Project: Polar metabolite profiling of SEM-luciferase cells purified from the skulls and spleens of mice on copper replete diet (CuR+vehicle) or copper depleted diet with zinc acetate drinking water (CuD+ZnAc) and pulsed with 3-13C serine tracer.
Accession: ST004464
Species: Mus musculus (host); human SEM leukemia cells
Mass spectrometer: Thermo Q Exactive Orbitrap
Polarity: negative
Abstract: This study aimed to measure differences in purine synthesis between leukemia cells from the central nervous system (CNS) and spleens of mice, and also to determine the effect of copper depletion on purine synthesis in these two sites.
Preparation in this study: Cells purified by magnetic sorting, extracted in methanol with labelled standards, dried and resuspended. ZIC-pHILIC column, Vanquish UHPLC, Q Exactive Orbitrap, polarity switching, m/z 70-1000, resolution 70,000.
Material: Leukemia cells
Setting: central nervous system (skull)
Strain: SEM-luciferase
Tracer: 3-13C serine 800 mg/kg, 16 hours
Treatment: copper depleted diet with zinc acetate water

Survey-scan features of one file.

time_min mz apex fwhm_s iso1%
12.63 410.915 3.8e5 22 -
12.63 97.030 3.5e5 26 -
12.63 323.063 3.4e5 14 -
12.65 111.009 2.5e6 8 -
12.65 321.047 4.1e5 19 -
12.65 142.027 2.9e5 28 -
12.67 254.992 4.6e5 13 -
12.67 490.875 1.6e5 22 -
12.69 154.003 2.1e5 20 -
12.69 515.090 2.0e5 29 -
12.69 387.058 1.6e5 30 -
12.71 117.019 1.7e6 57 -
12.71 125.900 2.2e5 22 -
12.73 337.042 1.5e6 16 15
12.73 361.042 6.0e5 19 -
12.75 229.959 3.4e6 25 8
12.75 388.946 7.3e5 29 -
12.75 190.036 2.0e5 110 -
12.76 185.969 5.2e5 33 -
12.76 138.968 3.8e5 19 -
12.76 153.991 1.7e5 7 -
12.78 155.000 1.3e6 90 -
12.78 248.024 3.2e5 15 -
12.78 204.034 2.2e5 15 -
12.78 544.455 1.9e5 11 -
12.80 579.029 2.0e6 13 16
12.80 272.472 7.2e5 15 23
12.80 451.074 2.7e5 35 -
12.80 223.025 1.5e5 27 -
12.82 217.036 2.7e5 100 -
12.82 641.931 2.3e5 14 -
12.84 409.044 7.7e5 23 16
12.84 565.937 6.3e5 16 36
12.84 532.969 1.7e5 9 -
12.86 442.018 1.2e6 18 17
12.86 463.988 9.0e5 15 24
12.86 349.043 5.2e5 25 21
12.86 231.051 2.7e5 18 -
12.86 143.976 2.6e5 16 -
12.86 390.034 2.2e5 49 -
12.88 125.900 2.4e5 21 -
12.88 185.009 2.2e5 27 -
12.88 163.077 1.5e5 12 -
12.88 312.008 1.5e5 55 -
12.90 362.052 5.3e5 20 19
12.90 285.026 3.1e5 23 -
12.90 208.977 1.6e5 13 -
12.92 245.031 1.6e6 18 11
12.92 231.015 3.4e5 18 -
12.92 305.063 2.7e5 11 -
12.92 171.030 1.9e5 58 -
12.92 175.033 1.8e5 8 -
12.92 289.462 1.5e5 13 -
12.92 163.062 1.5e5 37 -
12.94 112.041 2.1e5 71 -
12.94 166.999 1.9e5 21 -
12.96 111.009 2.7e6 5 -
12.98 313.005 5.8e5 61 -
12.98 303.037 5.7e5 22 -
12.98 187.966 5.4e5 18 -
12.98 219.015 3.8e5 18 -
13.00 139.004 3.0e5 33 -
13.00 175.017 2.1e5 20 -
13.00 241.036 1.6e5 48 -
13.02 111.009 2.6e6 12 -
13.02 187.025 3.5e5 54 -
13.02 73.030 2.6e5 27 -
13.02 277.057 2.5e5 40 -
13.04 533.079 2.0e5 34 -
13.04 229.036 1.6e5 61 -
13.04 882.571 1.5e5 8 -
13.04 301.021 1.5e5 33 -
13.06 142.999 1.2e6 37 -
13.06 226.532 4.0e5 13 -
13.06 124.988 3.0e5 15 -
13.06 175.033 2.3e5 19 -
13.08 215.998 3.0e5 14 -
13.10 453.068 3.1e6 14 16
13.12 226.030 2.4e6 13 -
13.12 475.050 2.1e5 14 -
13.13 153.991 1.8e5 27 -
13.19 203.020 1.6e5 61 -
13.21 80.965 1.4e6 8 -
13.21 391.034 5.0e5 36 -
13.21 208.986 1.7e5 123 -
13.23 115.004 1.8e6 83 -
13.23 295.886 7.3e5 42 -
13.23 297.883 6.0e5 36 -
13.23 226.997 4.7e5 32 -
13.23 125.900 2.4e5 12 -
13.23 365.037 1.8e5 39 -
13.23 299.881 1.8e5 36 -
13.25 111.009 2.2e6 13 -
13.25 367.053 6.6e5 51 16
13.25 254.016 5.3e5 30 -
13.25 210.973 3.0e5 42 -
13.25 311.881 1.5e5 43 -
13.27 370.956 1.9e5 13 -
13.27 288.950 1.7e5 27 -
13.31 231.948 3.0e5 20 -
13.33 100.004 1.6e5 78 -
13.37 175.033 2.2e5 18 -
13.39 228.994 1.8e5 27 -
13.39 146.018 1.6e5 75 -
13.41 319.032 3.2e5 40 -
13.41 546.977 1.8e5 25 -
13.43 197.980 3.3e5 6 -
13.43 175.017 2.2e5 19 -
13.43 125.900 2.0e5 20 -
13.49 419.048 4.1e5 21 -
13.49 373.042 2.8e5 15 -
13.49 154.004 1.6e5 21 -
13.49 323.147 1.5e5 26 -
13.51 435.079 6.3e5 44 -
13.53 364.027 3.4e5 20 -
13.54 257.031 4.5e5 23 -
13.54 398.018 2.4e5 30 -
13.56 111.009 2.7e6 23 -
13.56 715.946 4.4e5 21 -
13.56 137.533 3.7e5 13 -
13.56 440.011 3.3e5 17 -
13.56 502.015 3.1e5 14 -
13.56 238.977 2.5e5 47 -
13.56 178.999 1.5e5 19 -
13.58 418.031 7.0e5 13 14
13.58 424.037 5.8e5 13 26
13.58 641.135 5.7e5 8 27
13.58 196.062 5.2e5 14 -
13.58 685.101 3.0e5 13 -
13.58 516.949 2.5e5 24 -
13.58 533.079 2.1e5 17 -
13.58 125.900 2.0e5 22 -
13.58 209.010 1.9e5 19 -
13.58 423.041 1.8e5 9 -
13.60 342.045 3.0e6 15 13
13.60 663.118 8.9e5 10 31
13.60 284.042 7.8e5 12 14
13.60 342.033 4.4e5 14 20
13.60 358.020 2.5e5 15 -
13.60 123.057 1.7e5 30 -
13.60 150.523 1.6e5 12 -
13.60 207.030 1.6e5 95 -
13.62 110.025 2.9e6 13 4
13.62 172.062 1.2e6 13 10
13.62 275.041 1.0e6 17 14
13.62 128.528 7.8e5 13 -
13.62 321.048 2.6e5 30 -
13.62 258.062 1.9e5 19 -
13.62 461.994 1.7e5 15 -
13.64 146.046 2.1e6 15 6
13.64 245.031 2.9e5 20 -
13.64 197.977 2.7e5 10 -
13.64 570.998 1.8e5 9 -
13.64 153.991 1.7e5 17 -
13.66 80.965 1.5e6 26 -
13.66 160.029 5.1e5 6 -
13.66 227.020 4.5e5 15 -
13.66 479.069 3.2e5 28 -
13.70 197.010 3.2e5 21 -
13.72 273.062 1.6e5 14 -
13.74 197.978 3.2e5 36 -
13.74 197.979 3.0e5 21 -
13.74 203.089 2.2e5 19 -
13.74 185.091 1.7e5 22 -
13.74 261.062 1.5e5 88 -
13.76 331.032 3.5e5 83 -
13.76 203.057 2.3e5 88 -
13.78 80.965 1.4e6 27 -
13.78 112.988 7.1e5 9 -
13.80 117.020 1.5e6 122 -
13.80 153.113 3.6e5 19 -
13.82 175.019 1.9e5 9 -
13.84 313.186 1.6e5 16 -
13.85 226.997 4.4e5 94 -
13.85 187.062 2.0e5 149 -
13.89 273.026 2.5e5 44 -
13.89 154.004 1.5e5 30 -
13.91 259.010 2.5e5 18 -
13.95 125.900 1.9e5 13 -
13.97 155.000 1.0e6 23 -
13.97 175.033 1.9e5 29 -
13.97 271.010 1.7e5 21 -
13.99 396.997 1.9e5 21 -
14.01 285.026 2.8e5 20 -
14.01 153.991 1.6e5 35 -
14.03 126.056 2.5e5 65 -
14.05 531.977 2.7e5 22 31
14.05 319.014 2.3e5 23 -
14.07 125.900 2.2e5 15 -
14.07 166.999 1.5e5 69 -
14.11 333.047 4.5e5 26 18
14.15 175.017 1.6e5 10 -
14.19 111.009 1.8e6 27 -
14.19 138.020 1.1e6 33 -
14.19 115.004 1.1e6 48 -
14.21 442.933 7.5e5 21 19
14.21 106.041 3.9e5 5 -
14.26 214.000 3.5e6 173 9
14.26 235.079 1.7e5 29 -
14.26 174.102 1.5e5 22 -
14.28 431.048 2.3e5 17 -
14.30 175.017 1.5e5 13 -
14.32 131.083 2.2e6 15 -
14.32 369.199 1.8e5 14 -
14.34 183.113 2.0e6 22 -
14.34 505.980 5.0e5 15 27
14.34 252.486 2.5e5 16 -
14.34 156.078 2.3e5 22 -
14.36 195.087 6.3e5 23 -
14.36 178.060 2.6e5 27 -
14.36 228.994 1.8e5 88 -
14.40 112.988 7.0e5 82 -
14.40 138.094 2.8e5 23 -
14.42 80.965 1.4e6 53 -
14.42 274.951 1.7e5 46 -
14.42 558.184 1.6e5 13 48
14.46 254.982 8.6e5 18 -
14.46 117.929 2.0e5 66 -
14.46 136.892 1.8e5 60 -
14.50 259.046 2.5e5 18 -
14.50 277.057 2.3e5 16 -
14.52 155.000 9.9e5 23 -
14.54 116.929 1.5e6 147 -
14.54 134.895 4.3e5 74 -
14.54 546.977 1.6e5 26 -
14.57 138.020 1.1e6 18 -
14.57 519.051 3.6e5 19 28
14.57 112.937 2.8e5 14 -
14.57 325.911 2.5e5 14 -
14.59 153.991 1.6e5 23 -
14.61 185.987 6.4e5 34 -
14.63 175.033 1.6e5 13 -
14.65 125.900 2.4e5 29 -
14.67 111.009 1.9e6 13 -
14.69 229.977 1.7e6 33 8
14.71 187.120 2.7e5 22 -
14.77 155.000 1.0e6 9 -
14.77 125.900 2.2e5 21 -
14.81 254.016 5.9e5 95 -
14.85 236.005 1.8e5 91 -
14.85 154.004 1.5e5 28 -
14.87 111.009 1.7e6 13 -
14.87 381.971 2.1e5 25 -
14.89 373.042 2.6e5 13 -
14.89 258.922 1.7e5 202 -
14.97 106.041 5.5e5 6 -
14.97 91.030 1.5e5 19 -
14.99 155.000 8.8e5 13 -
14.99 396.972 1.6e5 7 -
15.02 106.996 4.0e6 8 -
15.04 254.982 1.0e6 16 10
15.06 80.965 1.3e6 6 -
15.08 125.900 1.8e5 9 -
15.10 197.978 2.1e5 11 -
15.12 313.878 1.5e5 22 -
15.14 147.030 3.6e6 78 -
15.14 311.881 2.3e5 22 -
15.18 426.956 1.6e6 20 21
15.18 125.900 1.5e5 5 -
15.26 112.988 5.1e5 8 -
15.28 410.984 7.6e5 20 -
15.28 432.943 5.0e5 18 -
15.28 414.952 2.6e5 22 -
15.28 153.991 1.8e5 13 -
15.30 80.965 1.4e6 68 -
15.30 167.976 6.9e5 21 -
15.30 212.974 5.3e5 22 -
15.30 211.966 2.0e5 16 -
15.30 167.994 1.9e5 14 -
15.32 378.989 1.3e6 20 18
15.32 366.971 1.1e6 21 14
15.32 510.887 4.4e5 21 32
15.32 319.970 2.2e5 19 -
15.32 105.976 2.1e5 18 -
15.32 125.900 1.7e5 11 -
15.34 106.996 3.9e6 13 -
15.34 111.009 1.5e6 39 -
15.34 322.981 1.0e6 21 17
15.34 168.984 7.8e5 21 -
15.34 183.971 3.3e5 20 -
15.34 126.986 2.6e5 28 -
15.34 292.983 2.3e5 20 -
15.34 204.977 2.3e5 20 -
15.34 102.742 2.3e5 20 -
15.34 275.980 2.1e5 16 -
15.34 454.925 2.0e5 21 -
15.36 155.000 1.2e6 25 -
15.38 428.952 1.5e5 26 -
15.44 125.900 1.8e5 9 -
15.46 106.996 3.9e6 13 -
15.53 155.000 9.4e5 29 -
15.57 197.977 2.0e5 9 -
15.61 444.949 4.7e5 23 18
15.61 245.954 2.5e5 21 -
15.63 117.020 1.2e6 15 -
15.63 382.966 6.7e5 20 17
15.63 125.900 1.9e5 20 -
15.65 225.005 3.0e5 27 -
15.65 335.009 2.6e5 23 -
15.69 141.002 1.1e6 18 -
15.69 184.992 3.2e5 21 -
15.71 271.988 2.4e5 15 -
15.73 145.015 1.2e6 6 -
15.75 106.996 3.6e6 33 -
15.75 101.025 1.8e6 14 -
15.75 111.009 1.5e6 5 -
15.75 197.978 2.0e5 12 -
15.79 395.950 1.8e5 18 -
15.81 96.970 1.5e6 13 -
15.87 362.994 4.3e5 16 -
15.87 197.997 2.2e5 54 -
15.91 779.963 2.3e5 28 -
15.93 129.020 3.3e6 18 -
15.93 194.906 2.1e6 148 -
15.93 155.000 8.5e5 7 -
15.93 112.988 4.9e5 33 -
15.93 210.973 2.2e5 78 -
15.93 389.978 2.0e5 20 75
15.94 111.009 1.4e6 12 -
15.96 288.950 1.9e5 68 -
15.98 138.020 1.0e6 19 -
15.98 389.476 5.4e5 24 -
16.02 111.009 1.4e6 6 -
16.06 272.884 5.2e5 71 -
16.10 365.973 2.3e5 20 -
16.12 155.000 8.2e5 15 -
16.18 364.981 8.2e5 20 -
16.18 195.906 3.4e5 74 -
16.22 231.975 1.8e5 31 -
16.26 353.976 1.9e5 24 -
16.26 197.997 1.9e5 22 -
16.30 208.935 2.3e5 79 -
16.30 328.926 2.0e5 87 -
16.34 381.989 3.3e5 20 -
16.36 106.041 3.4e5 9 -
16.36 125.901 1.8e5 34 -
16.42 155.000 7.9e5 19 -
16.42 261.967 3.3e5 18 -
16.43 89.025 1.1e6 18 -
16.45 197.978 2.1e5 25 -
16.47 406.904 1.6e5 59 -
16.53 112.988 4.5e5 13 -
16.53 125.900 1.7e5 14 -
16.55 111.009 1.3e6 5 -
16.55 254.016 5.2e5 74 -
16.55 132.868 2.1e5 100 -
16.59 155.000 7.4e5 37 -
16.61 313.932 2.6e5 75 -
16.61 197.997 1.8e5 58 -
16.65 96.970 1.5e6 35 -
16.65 111.009 1.4e6 12 -
16.65 112.988 5.0e5 18 -
16.65 235.954 2.6e5 86 -
16.67 197.978 1.8e5 28 -
16.77 425.972 1.5e5 21 -
16.79 401.961 2.5e5 21 -
16.87 125.900 1.7e5 11 -
16.91 297.884 2.8e5 95 -
16.93 197.978 1.9e5 32 -
16.97 111.009 1.3e6 19 -
16.99 106.996 3.4e6 37 -
16.99 125.900 1.7e5 7 -
17.00 99.009 1.1e6 27 -
17.08 125.900 1.8e5 9 -
17.12 101.025 1.5e6 26 -
17.14 112.988 4.0e5 9 -
17.18 106.041 2.2e5 6 -
17.26 155.000 7.4e5 31 -
17.26 125.900 1.7e5 9 -
17.28 197.978 1.7e5 21 -
17.30 112.988 3.8e5 9 -
